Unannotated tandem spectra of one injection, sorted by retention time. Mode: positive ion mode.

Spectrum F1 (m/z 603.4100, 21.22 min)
- tall: 300.1517
- medium: 186.1519,228.7944,246.0437,282.1410,301.1580,305.3799,421.7068,453.8313,459.9081,485.2543
- short: 101.9467,111.9459

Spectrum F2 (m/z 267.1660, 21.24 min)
- tall: 249.2383
- medium: 211.1738,221.2623,231.1704,239.2144
- short: 125.0692,141.0999,151.1853,155.1929,193.1309,197.1803,207.2245,223.2389,225.2551

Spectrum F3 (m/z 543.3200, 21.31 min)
- tall: 219.1766
- medium: 163.1135,179.1085,487.1674

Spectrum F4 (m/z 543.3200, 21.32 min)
- tall: 219.1826
- medium: 179.0965,470.2566,487.2160
- short: 163.0796,414.1204,526.2859

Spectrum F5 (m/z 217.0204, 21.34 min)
- tall: 217.0202
- medium: 133.1026
- short: 95.0866,105.0711,109.1023,119.0868,121.1025,135.1182,147.1182,155.0717,161.0977,161.1341,173.0834,175.1496

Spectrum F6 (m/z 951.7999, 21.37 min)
- tall: 723.6332,933.6771
- medium: 467.3762,531.2678,643.2983,649.4608,684.7080,724.4784,871.8840,874.9642,905.4326,915.8667,917.6135,919.6948

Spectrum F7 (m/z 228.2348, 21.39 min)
- tall: 210.0753
- medium: 116.0852,144.0697,158.1233,166.0720,172.2089,192.1743,196.1100
- short: 85.0122,121.1043,130.0351,193.1306,198.0392,211.1097

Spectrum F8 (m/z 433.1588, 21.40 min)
- tall: 433.1585
- medium: 244.9999,377.0954
- short: 98.9853,147.1183,151.0170,161.1340,163.0171,189.1657,215.1454,223.0541,226.9889,279.1171,321.0318

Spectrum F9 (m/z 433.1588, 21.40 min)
- tall: 377.0945
- medium: 215.0746,223.0142,244.9496,279.0938,320.9626,415.3157
- short: 335.1964

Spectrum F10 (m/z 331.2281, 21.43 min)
- tall: 313.2012
- medium: 108.0496,203.1347,205.0586,253.0459,255.1148,261.2729,271.1562,275.2101,295.2538,301.3071,303.3741,314.1824
- short: 285.2203

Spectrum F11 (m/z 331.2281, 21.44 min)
- tall: 253.0526,255.0660,313.2844
- medium: 175.0031,176.8765,219.1984,271.2438,275.1876,285.2587,301.3026,303.3099,314.3211
- short: 205.1464,235.2553

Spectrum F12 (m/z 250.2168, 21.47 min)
- tall: 204.2100,232.0886
- medium: 125.0049,138.1645,178.0886,193.1832,208.2185,222.1694,231.2531,233.2170

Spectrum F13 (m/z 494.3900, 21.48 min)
- tall: 285.1764,494.3932
- medium: 267.1657
- short: 303.1872

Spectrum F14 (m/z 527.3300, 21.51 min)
- tall: 219.1765
- medium: 163.1134
- short: 174.9787,471.1352

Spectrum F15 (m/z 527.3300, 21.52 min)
- tall: 219.1723
- medium: 163.0918,454.1638
- short: 509.5059,510.3781

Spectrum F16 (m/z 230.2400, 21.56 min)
- tall: 88.1221
- medium: 102.1122,103.0847,116.0373,117.1601,131.1659,144.1664,173.0880
- short: 100.0892,130.1549,136.1728,154.1171,171.1739,192.1151

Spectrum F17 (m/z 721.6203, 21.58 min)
- tall: 285.1764,494.3929
- medium: 267.1659,303.1873

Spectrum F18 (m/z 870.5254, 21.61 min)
- tall: 643.3505,852.4287
- medium: 188.0992,531.3971,561.5991,814.5089,853.4647
- short: 393.3517,532.3903,560.4426,618.6110,652.3406,817.5393,829.3816

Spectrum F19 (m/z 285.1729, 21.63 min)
- tall: 153.0051,171.0159,219.0891,237.0998
- medium: 137.0100,155.0207,203.0940,221.1049,285.1731
- short: 121.0148

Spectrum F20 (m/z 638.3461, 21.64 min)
- tall: 582.2517
- medium: 526.1883,581.2487
- short: 337.0270,393.0899,394.0935,525.1849

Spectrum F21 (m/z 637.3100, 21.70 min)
- tall: 581.2494
- medium: 525.1856,637.3127
- short: 393.0904

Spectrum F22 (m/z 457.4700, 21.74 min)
- tall: 228.1723,229.1680,230.2147
- medium: 439.3902
- short: 397.2881,401.2057

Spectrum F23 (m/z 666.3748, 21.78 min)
- tall: 621.3166
- medium: 335.1804,509.1903,565.2533
- short: 271.2086,279.1173,433.1585,453.1280

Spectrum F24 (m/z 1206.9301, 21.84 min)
- tall: 979.7567
- medium: 1092.1671,1189.1696
- short: 531.4537,605.4183,649.4332,703.1619,807.6787,897.9033,929.7294,1147.2339,1163.1030

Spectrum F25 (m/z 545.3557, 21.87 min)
- tall: 318.2260,489.2851,527.5074
- medium: 206.1492,315.2677,316.2438,317.2372,320.2601,348.3124,353.2673,482.2585,513.3635,528.4281
- short: 485.4398

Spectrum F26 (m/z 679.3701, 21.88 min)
- tall: 662.4846
- medium: 366.3306,382.2158,476.2128,514.6518,623.4203,632.5832,661.4872
- short: 220.1193,327.1349,535.2039,559.2677,591.2036,622.2333

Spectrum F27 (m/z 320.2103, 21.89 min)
- tall: 264.1336,303.2639
- medium: 262.9621,285.2578,302.2645
- short: 152.1652,257.1558

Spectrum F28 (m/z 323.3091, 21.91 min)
- tall: 269.2029,305.2607
- medium: 278.2643,282.1601,287.2645,306.3318
- short: 109.1127,233.2816,249.1836,261.3205,267.2261,279.1548,291.2418

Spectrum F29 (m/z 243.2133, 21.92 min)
- tall: 159.0948,161.0910,173.1106,187.1378,201.1192
- medium: 121.1594,131.0617,133.0201,135.0779,145.0800,147.0993,149.1126,175.0951,215.1357

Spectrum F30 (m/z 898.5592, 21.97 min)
- tall: 621.2368
- medium: 881.6234
- short: 278.2998,622.0266,793.6539,812.1976,842.4248

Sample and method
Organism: Mus musculus
Acquired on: LTQ Orbitrap Velos
Preparation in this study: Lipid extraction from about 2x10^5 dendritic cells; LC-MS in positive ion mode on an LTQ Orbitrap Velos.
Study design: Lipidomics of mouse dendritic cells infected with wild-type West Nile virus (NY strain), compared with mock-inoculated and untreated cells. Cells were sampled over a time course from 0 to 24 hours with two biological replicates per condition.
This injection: method: lipidomics, positive mode, LTQ Orbitrap Velos; material: dendritic cells; time: 0 h; treatment: untreated
Data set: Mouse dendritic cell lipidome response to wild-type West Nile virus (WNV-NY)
